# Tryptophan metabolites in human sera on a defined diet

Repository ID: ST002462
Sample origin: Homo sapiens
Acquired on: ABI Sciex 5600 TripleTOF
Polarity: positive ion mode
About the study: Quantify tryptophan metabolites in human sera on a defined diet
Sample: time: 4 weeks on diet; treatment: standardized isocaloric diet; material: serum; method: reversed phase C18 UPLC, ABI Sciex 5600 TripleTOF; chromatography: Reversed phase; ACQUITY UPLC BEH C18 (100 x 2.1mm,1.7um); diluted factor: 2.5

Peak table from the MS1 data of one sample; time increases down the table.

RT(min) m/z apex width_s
0.19 205.109 2.6e2 30
0.19 180.999 2.5e2 14
0.19 369.359 2.5e2 12
0.19 161.111 1.9e2 14
0.19 225.983 1.9e2 9
0.19 160.980 1.8e2 9
0.19 188.958 1.5e2 16
0.19 132.976 1.3e2 12
0.19 133.041 8.5e1 12
0.19 121.076 8.1e1 28
0.31 90.515 4.2e1 21
0.35 185.112 1.3e2 9
0.35 241.910 1.2e2 21
0.35 227.164 9.5e1 7
0.35 171.095 8.3e1 9
0.35 78.990 3.5e1 21
0.39 172.113 6.4e1 21
0.42 225.282 6.2e2 14
0.42 236.964 4.7e2 21
0.42 391.333 3.5e2 25
0.42 94.973 3.2e2 9
0.42 110.069 3.1e2 16
0.42 275.920 3.0e2 14
0.42 128.077 2.7e2 14
0.42 371.145 2.4e2 25
0.42 220.204 2.0e2 16
0.42 279.189 1.9e2 9
0.42 174.129 1.7e2 16
0.42 142.979 1.7e2 23
0.42 141.176 1.7e2 16
0.42 94.073 1.6e2 16
0.42 109.110 1.5e2 21
0.42 175.994 1.4e2 23
0.42 253.206 1.3e2 14
0.42 102.062 1.3e2 16
0.42 217.883 1.3e2 18
0.42 172.150 1.3e2 14
0.42 369.362 1.2e2 18
0.42 171.126 1.2e2 25
0.42 218.892 1.1e2 18
